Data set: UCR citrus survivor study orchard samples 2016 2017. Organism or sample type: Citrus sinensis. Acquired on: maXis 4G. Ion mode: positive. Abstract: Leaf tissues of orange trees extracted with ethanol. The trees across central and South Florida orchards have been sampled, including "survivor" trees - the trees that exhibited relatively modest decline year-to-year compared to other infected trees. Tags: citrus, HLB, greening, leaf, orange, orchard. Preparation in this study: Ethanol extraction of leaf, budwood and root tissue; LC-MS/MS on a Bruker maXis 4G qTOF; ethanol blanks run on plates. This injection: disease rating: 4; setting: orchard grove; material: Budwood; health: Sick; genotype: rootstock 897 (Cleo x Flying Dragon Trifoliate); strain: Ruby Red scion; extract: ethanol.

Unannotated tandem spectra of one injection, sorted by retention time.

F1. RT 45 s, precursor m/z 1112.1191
VERY STRONG: 191.1185
STRONG: 160.0754
MEDIUM: 148.0761; 192.1221
WEAK: 132.9922; 161.0821; 193.1239; 193.2153; 289.1196; 403.0108; 414.1385; 633.8931; 642.0774; 659.2394; 734.3088; 745.7347; 764.3250; 943.9785; 964.9490; 966.2180; 991.8356; 1074.8938

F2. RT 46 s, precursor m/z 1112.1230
VERY STRONG: 191.1173
STRONG: 160.0766
MEDIUM: 161.0780; 192.1232
WEAK: 132.0810; 148.0448; 148.0791; 183.0757; 191.0681; 193.1268; 210.0488; 337.0850; 341.0758; 518.9632; 720.7399; 741.9857; 756.6706; 785.0718; 837.2872; 886.9898; 906.8694; 946.0078

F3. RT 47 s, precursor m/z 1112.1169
VERY STRONG: 191.1190
STRONG: 160.0769
MEDIUM: 148.0781; 192.1196
WEAK: 120.0740; 149.0773; 161.0760; 192.2143; 290.9101; 366.1515; 419.1455; 682.4286; 802.9227; 900.5262; 920.8384; 943.9630; 969.8178; 1039.9617; 1049.4272

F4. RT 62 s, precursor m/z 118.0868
VERY STRONG: 118.0859

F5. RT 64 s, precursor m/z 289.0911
VERY STRONG: 289.0868
MEDIUM: 113.0607; 127.0401; 128.9085; 140.0685; 143.1187; 167.0672; 209.9494; 215.0571; 215.9951; 220.9153; 243.0451; 243.0972; 247.9803; 266.8730; 269.0651; 276.0598; 287.1059
WEAK: 251.0717; 256.8929

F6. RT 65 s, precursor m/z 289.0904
VERY STRONG: 289.0924
STRONG: 243.0472
MEDIUM: 98.9480; 162.9927; 164.0464; 184.9918; 185.9518; 211.0717; 225.0536; 229.0895; 238.9305; 239.9077; 243.1033; 246.0583; 253.2192; 255.9964; 264.8880; 267.1385; 271.0096; 285.0243

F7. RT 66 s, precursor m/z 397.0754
VERY STRONG: 397.0726
MEDIUM: 123.1171; 128.0421; 136.9548; 152.9783; 167.0734; 219.0166; 229.0055; 239.0875; 247.0008; 247.0214; 286.8733; 338.0941; 351.1964; 353.0772; 364.0691; 372.2094; 373.0459; 377.0437; 389.3876; 395.0558; 395.1749

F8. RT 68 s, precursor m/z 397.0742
VERY STRONG: 397.0718
STRONG: 234.9854
MEDIUM: 141.9591; 160.9885; 175.0618; 183.1071; 186.9515; 187.0382; 210.9973; 227.0019; 227.0638; 231.0197; 234.0269; 237.0273; 247.9476; 327.0217; 353.0291; 373.0441; 377.0501; 379.2231; 391.0573; 395.0565

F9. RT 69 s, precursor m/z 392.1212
VERY STRONG: 127.0390
STRONG: 375.0965
MEDIUM: 145.0267; 151.0383; 163.0365; 169.0491; 202.0261; 216.9818; 231.0507
WEAK: 128.0420; 141.0298; 149.0227; 159.0266; 165.9928; 197.0900; 215.0170; 232.9993; 249.0621; 250.9501; 264.7934; 288.1308; 339.0647

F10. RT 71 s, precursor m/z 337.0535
VERY STRONG: 337.0518
MEDIUM: 105.0355; 188.9949
WEAK: 105.0679; 146.0123; 163.9749; 165.0564; 177.0537; 195.0139; 215.0060; 219.0338; 237.0289; 268.0466; 271.0653; 277.9582; 283.0625; 284.0349; 297.0631; 299.1142; 310.9438; 311.1714; 312.9823

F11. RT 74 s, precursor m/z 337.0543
VERY STRONG: 337.0546
WEAK: 105.0365; 129.1021; 145.0465; 152.0373; 152.0658; 153.0164; 155.0727; 161.0244; 165.0448; 174.0818; 187.0186; 234.9848; 270.0684; 294.8684; 301.8807; 306.1004; 311.8647; 319.0431; 320.0513; 332.9362; 335.0400

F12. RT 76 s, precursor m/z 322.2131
VERY STRONG: 177.0535; 322.2103
STRONG: 145.0283; 234.1125; 235.1172; 281.0770; 305.1864
MEDIUM: 125.0650; 146.0343; 151.0595; 152.9750; 177.0271; 190.0822; 199.0947; 200.9781; 205.1708; 210.0296; 230.8889; 234.0700; 251.1389; 267.9600; 282.0877

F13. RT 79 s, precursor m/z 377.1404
VERY STRONG: 377.1404
STRONG: 233.1442
MEDIUM: 117.0344; 147.0250; 148.0487; 151.0381; 163.0393; 178.0607; 182.0753; 184.9968; 219.0764; 242.0051; 247.1069; 262.0383; 313.1503; 316.9752; 331.1227; 332.9303; 343.3629; 355.0645; 358.1570; 363.9316

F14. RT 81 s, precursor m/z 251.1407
VERY STRONG: 163.0385; 251.1368
STRONG: 89.1086; 234.1125
MEDIUM: 89.0370; 134.0179; 135.0502; 146.1585; 148.9949; 165.0403; 190.0541; 218.9763; 230.0721
WEAK: 145.0258; 164.0374; 185.9332; 203.0333; 222.8791

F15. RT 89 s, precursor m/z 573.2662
VERY STRONG: 265.1552
STRONG: 177.0555
MEDIUM: 145.0297; 178.0580; 266.1579
WEAK: 89.1098; 149.0611; 248.1289; 265.0606; 267.1649

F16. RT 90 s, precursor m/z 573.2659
VERY STRONG: 177.0544; 265.1548
MEDIUM: 145.0301; 162.0464; 178.0577; 248.1273; 266.1572
WEAK: 105.0333; 117.0333; 146.0278; 183.0668; 219.0140; 245.1578; 263.0690; 265.1085; 330.0913; 348.0084; 348.0788; 363.0508; 414.6673; 418.9479; 463.2077

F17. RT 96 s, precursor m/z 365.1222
VERY STRONG: 365.1222
MEDIUM: 93.0692; 105.0292; 127.0406; 128.9913; 151.1093; 160.0008; 167.0709; 177.0043; 177.0567; 178.1292; 219.0822; 231.0501; 244.1132; 278.0393; 298.0351; 305.0361; 337.0785; 348.1616; 363.0030; 363.1207; 363.1516

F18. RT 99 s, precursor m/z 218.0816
VERY STRONG: 218.0804
MEDIUM: 95.0507; 105.0361; 123.0658; 126.1079; 131.9743; 156.1479; 173.0862; 175.0917; 176.9842; 184.0437; 193.0033; 200.0736
WEAK: 134.9761; 144.0794; 144.9839; 162.0001; 173.9901; 174.0952; 174.9754; 174.9924; 200.1350

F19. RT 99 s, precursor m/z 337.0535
VERY STRONG: 337.0559
STRONG: 177.0581
MEDIUM: 97.0236; 129.1023; 149.0597; 150.0654; 157.0992; 169.9791; 175.1191; 189.0923; 191.0193; 201.0314; 253.0013; 261.0537; 272.9722; 279.0567; 292.0094; 305.1656; 309.0743; 333.1971; 334.8693; 335.1498

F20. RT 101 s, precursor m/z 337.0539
VERY STRONG: 337.0533
WEAK: 86.0956; 97.0263; 105.0323; 106.0367; 157.9910; 185.1289; 187.0253; 204.0748; 215.0148; 229.0528; 233.0271; 234.9882; 243.1306; 259.9694; 264.1640; 271.0902; 288.0154; 297.0358; 319.0498; 319.2906; 335.1179

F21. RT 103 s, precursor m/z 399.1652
VERY STRONG: 131.0506; 145.0477; 163.0722
STRONG: 127.0408; 133.0526
MEDIUM: 109.0301; 117.0537; 137.0641; 144.0773; 164.0629; 168.0599; 177.0535; 221.0166; 245.0754; 313.0368; 329.0676; 329.7125; 362.1591; 387.7761; 389.1503; 397.2916; 399.1640

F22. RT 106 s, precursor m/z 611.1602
VERY STRONG: 473.1072; 611.1581
STRONG: 311.0528; 323.0554; 341.0650; 353.0623; 371.0735; 491.1278; 575.1423; 593.1574; 609.2289
MEDIUM: 324.0619; 365.0558; 366.0686; 381.0966; 395.0819; 407.0800; 425.0805; 437.0913; 443.0957; 455.0937; 608.2188

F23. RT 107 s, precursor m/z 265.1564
VERY STRONG: 98.0603; 115.0857; 177.0558; 265.1595
STRONG: 145.0290; 178.0591; 201.0538
MEDIUM: 89.1059; 99.0627; 147.0344; 180.1146; 194.0713; 203.0669; 206.0689; 207.0656; 217.0378; 218.0374; 224.0391; 233.0578; 248.1307; 249.0557; 256.1409

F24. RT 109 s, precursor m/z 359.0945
VERY STRONG: 327.0796; 336.0800
STRONG: 153.0150; 254.0434; 268.0568
MEDIUM: 105.0305; 131.0443; 144.9845; 151.0257; 209.0570; 236.0765; 237.0383; 237.1327; 245.0347; 259.0546; 291.0925; 317.0424; 318.0716; 322.9104; 327.0158; 335.1259; 337.0807

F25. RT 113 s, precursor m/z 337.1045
VERY STRONG: 337.1028
STRONG: 147.0445
MEDIUM: 145.0275; 148.0476; 160.0961; 176.9186; 177.0371; 177.0560; 178.0525; 203.0716; 209.0245; 221.0248; 229.0927; 266.0442; 271.9999; 283.6926; 287.0171; 314.3342; 316.1254; 317.0511; 322.1060; 335.2886

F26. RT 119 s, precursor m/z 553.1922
VERY STRONG: 177.0559
STRONG: 373.1281
MEDIUM: 137.0623; 145.0302; 149.0603; 178.0544; 179.0715; 207.0658; 355.1137; 373.0616; 374.1301; 535.1768
WEAK: 131.0534; 147.0430; 168.0772; 176.0413; 185.1024; 234.0246; 313.0638; 321.1028; 331.0997; 526.9951

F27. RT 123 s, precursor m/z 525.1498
VERY STRONG: 274.0687
STRONG: 147.0419; 207.0714
MEDIUM: 145.0521; 163.0655; 175.0487; 209.0897; 219.0663; 230.0827; 249.0885; 271.1349; 275.0742; 276.0733; 276.9796; 369.1154; 373.1320; 385.1293; 397.0870; 451.1391; 507.9966; 522.2328; 525.1463

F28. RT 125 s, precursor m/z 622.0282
VERY STRONG: 622.0299
MEDIUM: 161.0626; 245.9380; 301.0739; 313.0735; 367.0800; 393.9669; 445.1121; 477.9890; 540.0130
WEAK: 145.1057; 182.9706; 235.1015; 285.9520; 333.9463; 339.1042; 343.0779; 397.0873; 464.1378; 467.1316; 558.0305; 585.0975

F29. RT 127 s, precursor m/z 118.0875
VERY STRONG: 118.0865
MEDIUM: 117.9603

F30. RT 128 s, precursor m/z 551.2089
VERY STRONG: 161.0592; 177.0545; 191.0695; 193.0869
STRONG: 207.0667; 209.0778; 526.9944
MEDIUM: 117.0320; 133.0657; 145.0290; 162.0659; 163.0390; 167.0693; 175.0396; 179.0722; 181.0888; 193.0611; 210.0837; 267.1265; 373.1406; 527.4955; 549.1669

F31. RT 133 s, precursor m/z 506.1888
VERY STRONG: 177.0532
STRONG: 181.0498; 207.0641; 249.0639; 339.1084; 506.1837
MEDIUM: 85.0284; 121.0649; 127.0392; 145.0301; 153.0530; 175.0340; 176.0286; 177.0275; 189.0379; 195.0654; 208.0719; 241.0558; 255.0922; 335.2016; 381.1160; 503.2476

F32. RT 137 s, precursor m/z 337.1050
VERY STRONG: 337.1039
MEDIUM: 141.0594; 207.0605
WEAK: 89.1168; 136.0774; 137.0595; 138.0782; 140.9979; 152.0679; 163.0292; 177.0517; 189.8656; 193.0556; 223.0257; 224.0058; 237.0338; 278.9859; 279.0746; 321.0393; 321.1052; 325.0957; 328.0450

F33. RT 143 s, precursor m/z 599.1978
VERY STRONG: 177.0568; 207.0644; 287.0573; 563.1682
STRONG: 147.0445; 273.0750; 277.0750; 288.0617; 289.0785; 337.1031; 341.1053; 369.1149; 385.1182; 431.1318; 435.1190; 450.1102; 461.1413; 464.1274; 479.1484; 545.1490; 564.1736; 581.1851

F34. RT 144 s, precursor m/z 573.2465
VERY STRONG: 573.2417
STRONG: 147.0439; 173.0690; 177.0499
MEDIUM: 137.0594; 163.0451; 164.0362; 190.0711; 195.0645; 207.0639; 221.0805; 241.1164; 252.9803; 254.0123; 255.0167; 299.9429; 339.1141; 375.1793; 408.1295; 512.4280; 571.1207; 571.1726

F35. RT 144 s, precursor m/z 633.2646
VERY STRONG: 177.0542; 207.0655; 633.2687
STRONG: 265.1552
MEDIUM: 145.0285; 147.0464; 175.0377; 178.0106; 208.0711; 217.0914; 224.0246; 279.0850; 373.1253
WEAK: 127.0437; 133.0434; 248.1271; 264.1545; 290.9958; 293.0828; 325.0994; 342.1081; 572.8162

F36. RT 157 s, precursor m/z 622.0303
VERY STRONG: 622.0272
MEDIUM: 137.0597; 167.0706; 175.0387; 175.0759; 207.0648; 209.0832; 247.7524; 269.9391; 277.0974; 301.0699; 325.1316; 341.1406; 351.9700; 353.1483; 455.9886; 477.9891; 540.0107; 619.1524; 620.1483
WEAK: 287.9443; 289.0749

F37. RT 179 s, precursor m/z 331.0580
VERY STRONG: 149.0616; 317.0642
MEDIUM: 85.0338; 97.0329; 110.9756; 150.0673; 150.9674; 152.0621; 158.0175; 158.9967; 177.0080; 201.0542; 207.0589; 232.0304; 237.0276; 267.0256; 302.0465; 306.0751; 311.0623; 322.0546; 327.9138; 331.0564

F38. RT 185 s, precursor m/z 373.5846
VERY STRONG: 153.0180; 273.0756
MEDIUM: 129.0593; 189.0051; 203.0267; 243.0156; 261.0301; 273.0283; 274.0828; 275.0463; 310.0596; 311.0552; 320.0519; 347.0667; 356.2788; 365.0771; 366.0561; 366.0859; 371.1309
WEAK: 140.9870; 154.0218; 319.0799

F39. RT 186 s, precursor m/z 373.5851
VERY STRONG: 153.0165; 273.0773
MEDIUM: 147.0431; 154.0210; 160.1723; 179.0280; 185.0034; 195.0344; 201.0096; 237.0853; 262.0569; 269.0509; 274.0758; 281.0381; 284.0503; 299.0442; 311.0269; 329.0543; 348.0455; 359.0816; 365.0658; 365.1068

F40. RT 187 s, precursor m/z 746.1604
VERY STRONG: 209.0824; 417.1552
STRONG: 167.0694; 177.0554; 181.0503; 191.0707; 223.0432; 273.0763; 385.1319; 418.1595
MEDIUM: 137.0602; 162.0714; 192.0764; 205.0467; 325.1179; 329.0851; 355.1163; 366.1065; 367.1149; 386.1345; 637.1333; 724.1643

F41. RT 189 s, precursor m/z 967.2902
VERY STRONG: 177.0543; 922.0059
STRONG: 137.0587; 325.0747; 325.1098; 326.0692; 337.0696; 355.0875; 421.0934; 457.1084; 458.1144; 919.2541; 920.2653; 949.2706; 967.2776
MEDIUM: 127.0358; 385.1313; 403.0875; 439.0653; 771.2140; 923.0011; 951.3245

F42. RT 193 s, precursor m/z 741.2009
VERY STRONG: 337.1079; 355.1167
STRONG: 137.0602; 177.0559; 201.0553; 305.0826; 325.1069
MEDIUM: 145.0295; 153.0506; 262.0620; 265.0824; 289.0815; 291.0633; 293.0804; 304.0745; 306.0816; 309.1099; 326.1035; 338.1093; 355.0765; 356.1223; 737.2525

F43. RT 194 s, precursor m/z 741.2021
VERY STRONG: 337.1089; 355.1176
STRONG: 177.0546; 201.0556; 305.0825; 338.1092
MEDIUM: 137.0598; 207.0573; 213.0550; 277.0820; 306.0908; 308.1040; 325.1133; 339.1118; 356.1309; 357.1229; 737.2371; 738.2551; 739.1940; 739.2553
WEAK: 290.0564; 326.1069

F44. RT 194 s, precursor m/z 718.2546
VERY STRONG: 191.0715; 209.0820; 387.1452
MEDIUM: 137.0607; 145.0302; 151.0405; 152.0442; 163.0721; 167.0683; 175.0406; 177.0540; 181.0520; 219.1068; 223.0395; 235.0944; 263.0956; 325.1077; 329.1361; 330.0977; 337.1008; 355.1182; 388.1454

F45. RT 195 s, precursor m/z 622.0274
VERY STRONG: 317.1026; 622.0270
MEDIUM: 139.0750; 147.0676; 153.0200; 177.0521; 191.0723; 195.0245; 207.0726; 243.9433; 318.1075; 331.9549; 333.9492; 337.1060; 359.1111; 385.1370; 413.9742; 455.9885; 463.1526; 477.9939; 479.1638; 540.0063

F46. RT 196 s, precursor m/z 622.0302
VERY STRONG: 317.1032; 622.0309
MEDIUM: 129.0564; 147.0682; 153.0177; 191.0743; 195.0335; 207.0690; 245.9371; 281.0712; 289.9380; 289.9974; 316.9124; 317.0653; 318.0702; 359.1169; 463.1621; 477.9914; 540.0042
WEAK: 196.0285; 317.0342; 371.2109

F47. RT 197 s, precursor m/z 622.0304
VERY STRONG: 622.0296
MEDIUM: 207.0644; 317.1071
WEAK: 161.0582; 212.9188; 239.1802; 290.9361; 317.0673; 318.0650; 319.0808; 325.1060; 329.9536; 331.9461; 338.3403; 351.9658; 374.9839; 415.9743; 427.0598; 477.9857; 508.5870; 521.1437; 539.9967

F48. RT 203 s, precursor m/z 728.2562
VERY STRONG: 500.1595; 530.1699
STRONG: 149.0617; 153.0571; 154.0582; 191.0775; 201.0575; 263.0826; 293.0900; 321.0865; 337.0976; 343.0943; 353.1036; 355.1213; 365.1025; 468.1273; 469.1335; 531.1692
MEDIUM: 177.0522; 351.0965; 368.1459; 501.1516

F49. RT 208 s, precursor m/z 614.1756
VERY STRONG: 287.0900; 460.1216; 614.1781
STRONG: 129.0542; 153.0170; 331.1013; 379.0680; 483.1099; 596.1936
MEDIUM: 248.0365; 288.0912; 337.0590; 337.1113; 343.0455; 361.0599; 393.0838; 396.9550; 421.0846; 433.1489; 461.1263; 576.1812; 595.1956

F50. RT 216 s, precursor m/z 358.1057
VERY STRONG: 317.0818; 326.0839; 335.0909
STRONG: 85.0265; 153.0197; 161.0630; 253.0579; 287.0934; 288.0888; 343.0459
MEDIUM: 125.9940; 133.0653; 163.0766; 223.0555; 225.0083; 238.0977; 243.0833; 250.0392; 308.0749; 315.1960; 327.0884; 347.1010

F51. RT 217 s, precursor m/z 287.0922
VERY STRONG: 153.0175; 287.0904
STRONG: 161.0632
MEDIUM: 137.0724; 152.9813; 154.0218; 157.0880; 158.0742; 160.1481; 171.0280; 177.0582; 197.0091; 203.0668; 209.1185; 218.9906; 225.0869; 229.0803; 242.0846; 255.8826; 278.0948; 280.9223; 284.0501

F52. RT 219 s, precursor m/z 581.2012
VERY STRONG: 153.0552; 339.0869; 371.1155; 401.1233
STRONG: 340.0934; 383.1089
MEDIUM: 147.0453; 154.0577; 167.0710; 179.0728; 235.0774; 281.0796; 283.0977; 296.0702; 297.0674; 309.0692; 311.0914; 372.1198; 373.1252; 402.1289; 403.1337; 531.1570

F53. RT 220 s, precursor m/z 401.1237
VERY STRONG: 153.0546; 339.0831; 371.1133
STRONG: 167.0712; 191.0822; 209.0589; 283.0966; 308.0657; 311.0813; 313.0806; 324.2432; 355.1093
MEDIUM: 168.0549; 178.0742; 207.0790; 244.1402; 267.0688; 310.0989; 340.0963; 341.1099; 358.0941; 372.1211

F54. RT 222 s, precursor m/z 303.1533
VERY STRONG: 303.1521
MEDIUM: 288.1447; 289.1550; 294.1493
WEAK: 129.0267; 137.0683; 155.0421; 167.0648; 183.0664; 184.0978; 191.0766; 208.0994; 219.0961; 227.1029; 250.1036; 253.0903; 259.8478; 265.1043; 266.1060; 279.1429; 284.3499; 295.1514

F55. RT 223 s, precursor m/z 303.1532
VERY STRONG: 303.1527
MEDIUM: 265.1094; 288.1489; 294.1473
WEAK: 182.0553; 185.0624; 191.0764; 196.1283; 201.0924; 202.0872; 231.0973; 250.0987; 251.1022; 256.0296; 259.1928; 266.1122; 267.1453; 274.1602; 276.1345; 284.1484; 295.1356; 298.1418

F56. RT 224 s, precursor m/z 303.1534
VERY STRONG: 303.1532
MEDIUM: 256.1041; 265.1092; 294.1483
WEAK: 134.0377; 137.0592; 151.0112; 170.0690; 173.0655; 187.9272; 211.0873; 213.0916; 218.1534; 227.0932; 234.1197; 243.1195; 255.1135; 264.1198; 267.1417; 285.1356; 288.1527; 294.1208

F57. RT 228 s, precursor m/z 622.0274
VERY STRONG: 622.0285
MEDIUM: 337.1091; 540.0153
WEAK: 177.0500; 201.0106; 212.0885; 217.1071; 251.0135; 262.9355; 275.1204; 325.0486; 326.3154; 333.9767; 339.1628; 351.9568; 372.9450; 388.0768; 450.2106; 477.2215; 478.9838; 480.0501; 540.9929

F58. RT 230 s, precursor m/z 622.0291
VERY STRONG: 622.0295
MEDIUM: 619.2210; 619.7076
WEAK: 145.0255; 161.1298; 173.1392; 175.1488; 207.0658; 209.0813; 223.0133; 245.9437; 269.9344; 325.1104; 331.9481; 351.9521; 355.1281; 373.9568; 393.9575; 540.0028; 547.0545; 557.7885; 604.2108

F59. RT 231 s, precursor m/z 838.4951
VERY STRONG: 838.4920
MEDIUM: 120.0814; 359.1737; 569.3109; 725.4090; 810.5197
WEAK: 149.0648; 181.0492; 207.0417; 209.0836; 333.1471; 386.1352; 456.2296; 472.2473; 489.2814; 542.2917; 568.3289; 586.3370; 611.3299; 708.3967; 835.3151; 836.0259

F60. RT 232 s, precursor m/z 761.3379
VERY STRONG: 761.3352
MEDIUM: 167.0751; 325.1099; 371.0985
WEAK: 177.0565; 199.0386; 326.1174; 337.1014; 339.1200; 340.1259; 343.9102; 383.8109; 389.1618; 407.0271; 437.2195; 677.3351; 719.1497; 733.3314; 741.3702; 758.2762; 758.5878; 758.7766

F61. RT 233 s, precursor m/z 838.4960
VERY STRONG: 838.4924
MEDIUM: 253.1647; 725.4148; 810.4988
WEAK: 302.1501; 342.1848; 359.1672; 399.2013; 429.1501; 541.3170; 542.3208; 569.3151; 611.3378; 680.3759; 708.3880; 726.4065; 793.2878; 793.4782; 794.4895; 821.4786; 822.4821; 835.3185

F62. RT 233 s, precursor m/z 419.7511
VERY STRONG: 419.7524
STRONG: 297.6928; 346.2141; 405.7574
MEDIUM: 112.0909; 120.0816; 126.0584; 128.0460; 241.1521; 247.1833; 253.1657; 270.1966; 300.6912; 327.2086; 346.7289; 363.2058; 371.2266; 371.7250; 384.2270; 398.8865; 399.1770; 406.2528

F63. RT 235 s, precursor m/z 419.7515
VERY STRONG: 419.7511
STRONG: 346.2158; 377.2443
MEDIUM: 79.9181; 105.0342; 115.0848; 123.0441; 161.0607; 212.1232; 217.1345; 229.1823; 241.1517; 246.1277; 262.1243; 270.1995; 314.6839; 347.1569; 347.2155; 363.2184; 384.2319; 405.7433; 406.2664
